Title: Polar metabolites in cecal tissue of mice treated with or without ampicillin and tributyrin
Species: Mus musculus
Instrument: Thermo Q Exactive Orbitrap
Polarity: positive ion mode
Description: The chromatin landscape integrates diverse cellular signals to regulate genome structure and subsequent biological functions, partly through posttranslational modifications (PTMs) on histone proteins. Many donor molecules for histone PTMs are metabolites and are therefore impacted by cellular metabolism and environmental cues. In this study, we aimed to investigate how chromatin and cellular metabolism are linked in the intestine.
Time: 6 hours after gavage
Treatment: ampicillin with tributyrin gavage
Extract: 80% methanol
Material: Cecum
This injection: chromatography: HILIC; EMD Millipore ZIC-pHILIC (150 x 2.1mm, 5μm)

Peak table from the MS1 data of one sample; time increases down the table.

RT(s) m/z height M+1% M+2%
137 855.573 4.5e5 - -
137 824.650 4.1e5 - -
137 729.527 4.0e5 - -
137 843.665 3.9e5 - -
138 183.078 8.1e4 - -
138 228.171 6.6e4 - -
139 781.591 6.1e5 - -
139 738.507 6.0e5 - -
139 741.560 4.7e5 - -
139 714.542 4.3e5 - -
139 752.522 2.7e5 - -
140 239.128 5.1e5 14 -
140 163.075 2.9e5 15 -
140 191.164 1.8e5 - -
140 271.227 8.4e4 - -
140 701.531 6.3e5 - -
140 824.613 5.9e5 - -
140 841.647 4.5e5 - -
142 236.149 1.5e5 - -
142 207.159 9.7e4 - -
142 234.185 9.2e4 - -
142 256.227 7.4e4 - -
142 158.154 6.8e4 - -
142 274.165 5.7e4 - -
142 842.661 7.0e5 - -
142 779.541 6.0e5 - -
142 714.507 3.4e5 - -
144 113.060 2.4e5 - -
144 219.123 1.8e5 - -
144 274.084 1.4e5 - -
144 144.102 1.2e5 - -
144 198.160 1.0e5 - -
144 180.159 1.0e5 - -
144 280.176 7.1e4 - -
144 105.033 7.0e4 - -
144 214.155 6.7e4 - -
144 728.522 6.7e5 - -
144 802.593 4.4e5 - -
144 800.650 2.8e5 - -
144 715.511 2.7e5 - -
145 211.097 3.7e5 11 -
145 149.060 3.1e5 - -
145 251.185 2.7e5 12 -
145 184.145 1.6e5 - -
145 242.211 1.3e5 - -
145 211.169 1.1e5 - -
145 215.176 1.0e5 - -
145 191.128 1.0e5 - -
145 193.159 9.4e4 - -
145 279.232 9.1e4 - -
145 169.122 6.7e4 - -
145 257.057 6.1e4 - -
145 260.149 5.7e4 - -
146 652.411 7.6e5 - -
146 764.596 5.4e5 - -
146 791.624 5.0e5 - -
146 800.578 4.5e5 - -
147 214.180 6.8e5 13 -
147 123.080 4.4e5 8 -
147 232.191 2.1e5 - -
147 295.227 2.0e5 16 -
147 101.060 2.0e5 - -
147 201.160 1.9e5 - -
147 181.122 1.4e5 - -
147 99.044 1.4e5 - -
147 179.128 1.2e5 - -
147 220.133 1.2e5 - -
147 121.101 1.1e5 - -
147 267.159 1.1e5 - -
147 229.144 1.0e5 - -
147 242.175 9.0e4 - -
147 137.096 8.7e4 - -
147 195.138 8.5e4 - -
147 111.080 8.4e4 - -
147 285.170 8.4e4 - -
147 280.139 8.4e4 - -
147 197.154 8.2e4 - -
147 211.133 7.6e4 - -
147 171.102 7.6e4 - -
147 197.117 7.5e4 - -
147 235.169 7.4e4 - -
147 209.117 7.3e4 - -
147 213.149 7.0e4 - -
147 298.186 6.7e4 - -
147 245.138 6.6e4 - -
147 149.117 6.6e4 - -
147 328.233 6.5e4 - -
147 199.133 6.3e4 - -
147 263.113 5.9e4 - -
147 379.249 5.8e4 - -
147 273.170 5.8e4 - -
147 401.262 5.7e4 - -
147 217.107 5.7e4 - -
147 269.175 5.7e4 - -
148 705.526 6.9e5 - -
148 651.536 3.9e5 - -
148 678.506 3.6e5 51 -
148 855.575 2.5e5 - -
149 200.165 5.6e5 14 -
149 97.065 3.1e5 - -
149 115.075 3.1e5 - -
149 183.102 2.4e5 - -
149 278.160 2.3e5 - -
149 180.102 2.2e5 - -
149 290.160 2.2e5 - -
149 330.264 2.1e5 16 -
149 141.091 1.8e5 - -
149 169.086 1.5e5 - -
149 171.149 1.5e5 - -
149 218.139 1.3e5 - -
149 154.134 1.2e5 - -
149 246.152 1.1e5 - -
149 336.202 1.1e5 - -
149 201.112 1.0e5 - -
149 262.165 1.0e5 - -
149 227.128 9.2e4 - -
149 292.176 9.2e4 - -
149 239.164 8.0e4 - -
149 324.202 7.7e4 - -
149 165.091 7.4e4 - -
149 139.075 6.9e4 - -
149 151.112 6.6e4 - -
149 283.154 6.5e4 - -
149 153.091 6.4e4 - -
149 183.138 6.1e4 - -
149 146.118 6.1e4 - -
149 204.123 5.9e4 - -
149 125.060 5.7e4 - -
149 625.519 5.3e5 - -
149 774.565 5.1e5 - -
149 798.563 4.9e5 - -
149 801.582 3.0e5 - -
149 696.437 2.9e5 - -
149 870.693 2.1e5 - -
151 258.116 2.9e5 - -
151 229.191 2.1e5 - -
151 206.081 2.1e5 - -
151 186.149 1.5e5 - -
151 254.160 1.5e5 - -
151 122.096 1.2e5 - -
151 187.144 1.2e5 - -
151 194.118 8.7e4 - -
151 217.155 8.3e4 - -
151 268.176 7.3e4 - -
151 237.133 7.3e4 - -
151 297.242 6.8e4 - -
151 243.123 5.9e4 - -
151 157.086 5.8e4 - -
151 601.519 6.4e5 - -
151 676.454 4.7e5 - -
151 861.546 3.3e5 - -
151 843.665 2.8e5 - -
151 597.488 2.6e5 - -
151 841.647 2.3e5 - -
151 623.503 2.1e5 - -
153 216.196 6.0e5 15 -
153 135.102 4.7e5 6 -
153 165.112 3.6e5 - -
153 155.107 2.2e5 - -
153 255.159 2.1e5 12 -
153 198.128 2.1e5 - -
153 210.170 2.0e5 - -
153 117.091 2.0e5 - -
153 367.284 1.7e5 23 -
153 253.144 1.6e5 - -
153 164.074 1.2e5 - -
153 59.049 1.2e5 - -
153 180.051 9.6e4 - -
153 131.070 9.1e4 - -
153 99.080 8.5e4 - -
153 358.244 7.4e4 - -
153 267.180 6.8e4 - -
153 290.142 6.5e4 - -
153 852.559 7.2e5 48 -
153 835.535 5.3e5 - -
153 840.574 4.9e5 59 -
153 863.563 3.5e5 - -
153 664.454 2.6e5 - -
153 606.371 2.2e5 - -
153 460.269 2.1e5 - -
153 702.472 1.5e5 - -
154 272.186 2.6e5 - -
154 234.170 2.3e5 - -
154 210.134 2.2e5 - -
154 203.139 2.2e5 - -
154 369.384 1.7e5 26 -
154 109.101 1.4e5 - -
154 360.061 1.2e5 - -
154 140.118 1.2e5 - -
154 223.154 1.1e5 - -
154 182.139 9.9e4 - -
154 182.058 9.5e4 - -
154 142.123 9.5e4 - -
154 252.144 9.3e4 - -
154 314.217 9.1e4 - -
154 165.031 8.9e4 - -
154 224.165 8.8e4 - -
154 193.107 8.0e4 - -
154 173.117 7.7e4 - -
154 126.091 7.3e4 - -
154 190.107 7.2e4 - -
154 317.211 6.6e4 - -
154 304.176 6.3e4 - -
154 335.222 6.1e4 - -
154 103.075 5.7e4 - -
155 602.522 3.8e5 - -
155 859.532 3.5e5 - -
155 662.438 2.8e5 - -
155 844.677 2.7e5 - -
155 737.579 1.2e5 - -
156 190.144 1.5e5 - -
156 187.097 9.1e4 - -
156 128.107 8.9e4 - -
156 408.223 8.1e4 - -
156 200.128 7.4e4 - -
156 135.065 6.4e4 - -
157 517.389 5.1e5 - -
157 605.550 4.6e5 30 -
157 600.506 4.3e5 - -
157 674.438 3.7e5 - -
157 815.561 3.3e5 - -
157 648.423 2.2e5 - -
157 573.487 1.9e5 - -
157 501.360 1.9e5 - -
158 350.198 2.8e5 - -
158 253.165 1.3e5 - -
158 270.191 8.8e4 - -
158 349.202 7.3e4 - -
158 315.161 6.9e4 - -
158 546.417 5.8e5 38 -
158 733.611 4.3e5 - -
158 636.423 3.7e5 - -
158 483.349 2.8e5 - -
158 506.330 2.1e5 - -
160 260.132 2.2e5 17 -
160 327.201 1.9e5 15 -
160 72.975 1.2e5 - -
160 815.690 6.2e5 - -
160 742.636 1.5e5 - -
162 209.138 3.2e5 - -
162 274.274 2.7e5 20 -
162 158.118 1.9e5 - -
162 189.123 1.5e5 - -
162 149.023 1.4e5 - -
162 223.097 1.2e5 - -
162 234.134 1.1e5 - -
162 202.086 1.0e5 - -
162 243.159 7.8e4 - -
162 128.071 7.7e4 - -
162 160.097 6.4e4 - -
162 286.186 6.3e4 - -
162 257.222 5.9e4 - -
162 379.169 5.8e4 - -
162 385.379 5.8e4 - -
162 622.408 6.2e5 41 -
162 555.292 1.7e5 - -
162 558.318 1.7e5 - -
162 637.426 1.4e5 - -
162 609.394 1.4e5 - -
164 186.113 5.9e5 11 -
164 185.129 5.8e5 11 -
164 276.139 4.9e5 13 -
164 219.113 4.7e5 13 -
164 290.269 4.1e5 17 -
164 253.155 2.8e5 - -
164 199.108 2.8e5 - -
164 258.279 2.8e5 18 -
164 130.159 2.2e5 - -
164 74.060 1.6e5 - -
164 270.155 1.6e5 - -
164 235.118 1.6e5 - -
164 313.237 1.4e5 - -
164 243.207 1.4e5 - -
164 144.982 1.3e5 - -
164 212.164 1.3e5 - -
164 188.165 1.2e5 - -
164 167.107 1.0e5 - -
164 99.055 8.4e4 - -
164 163.039 8.0e4 - -
164 127.075 7.2e4 - -
164 233.149 6.8e4 - -
164 286.147 6.7e4 - -
164 231.124 6.7e4 - -
164 143.107 6.7e4 - -
164 85.065 6.0e4 - -
164 717.590 4.3e5 - -
164 572.335 3.9e5 - -
164 480.404 1.6e5 - -
164 845.681 1.3e5 - -
164 577.372 1.3e5 - -
164 723.591 1.3e5 - -
164 829.681 1.3e5 - -
165 222.076 2.3e5 - -
165 148.097 2.1e5 - -
165 134.063 2.0e5 - -
165 194.085 1.2e5 - -
165 276.196 1.2e5 - -
165 189.112 1.1e5 - -
165 87.044 1.0e5 - -
165 370.259 9.7e4 - -
165 185.117 9.6e4 - -
165 64.016 9.0e4 - -
165 163.097 8.3e4 - -
165 175.087 8.2e4 - -
165 117.102 8.1e4 - -
165 175.097 8.0e4 - -
165 83.049 7.8e4 - -
165 242.160 7.7e4 - -
165 207.123 6.9e4 - -
165 146.980 6.8e4 - -
165 210.087 6.7e4 - -
165 304.158 6.2e4 - -
165 171.138 5.8e4 - -
166 606.449 6.4e5 42 -
166 594.376 6.1e5 - -
166 554.288 5.0e5 - -
166 548.335 3.4e5 - -
166 736.374 3.3e5 - -
166 598.431 3.2e5 - -
166 538.350 3.1e5 - -
166 456.405 3.0e5 - -
166 476.374 2.3e5 - -
166 638.438 1.2e5 - -
167 382.143 5.8e5 18 -
167 196.097 4.5e5 - -
167 132.102 4.3e5 - -
167 300.290 4.2e5 22 -
167 145.086 2.7e5 - -
167 204.105 2.5e5 - -
167 225.133 2.3e5 - -
167 397.179 2.3e5 - -
167 238.253 1.8e5 - -
167 296.170 1.7e5 - -
167 246.243 1.6e5 - -
167 122.027 1.5e5 - -
167 174.149 1.5e5 - -
167 258.116 1.3e5 - -
167 264.269 1.3e5 - -
167 331.259 1.2e5 - -
167 191.091 1.1e5 - -
167 238.165 1.1e5 - -
167 266.284 1.1e5 - -
167 139.112 1.1e5 - -
167 340.197 1.1e5 - -
167 142.086 9.7e4 - -
167 234.149 9.4e4 - -
167 262.238 9.0e4 - -
167 209.102 8.1e4 - -
167 99.092 7.1e4 - -
167 380.192 6.9e4 - -
167 298.274 6.5e4 - -
167 249.134 5.9e4 - -
167 717.555 4.8e5 - -
167 523.328 3.5e5 - -
167 474.358 2.9e5 - -
167 472.342 2.7e5 - -
167 604.433 1.7e5 - -
167 513.299 1.6e5 - -
169 177.112 3.0e5 - -
169 72.975 2.5e5 - -
169 414.358 2.3e5 - -
169 353.232 2.0e5 - -
169 331.205 1.8e5 23 -
169 279.144 1.6e5 - -
169 272.258 1.5e5 - -
169 226.129 1.2e5 - -
169 253.128 1.1e5 - -
169 412.342 9.7e4 - -
169 399.358 9.6e4 - -
169 374.239 8.9e4 - -
169 329.316 7.5e4 - -
169 578.418 7.0e5 - -
169 570.355 5.6e5 - -
169 573.356 5.4e5 - -
169 592.470 4.7e5 - -
169 538.320 3.9e5 - -
169 558.346 3.8e5 - -
169 708.343 2.1e5 - -
171 396.311 5.9e5 21 -
171 200.145 4.6e5 - -
171 368.280 3.4e5 22 -
171 422.326 2.8e5 27 -
171 107.070 2.7e5 - -
171 386.326 2.4e5 - -
171 371.327 2.3e5 - -
171 394.296 1.4e5 - -
171 301.285 1.2e5 - -
171 270.134 7.4e4 - -
171 85.028 6.7e4 - -
171 330.212 6.6e4 - -
171 160.133 6.5e4 - -
171 85.027 6.5e4 - -
171 410.290 6.4e4 - -
171 245.186 6.4e4 - -
171 506.361 7.6e5 - -
171 442.353 7.2e5 - -
171 550.278 7.0e5 - -
171 440.337 6.7e5 - -
171 518.325 6.7e5 - -
171 508.340 6.2e5 - -
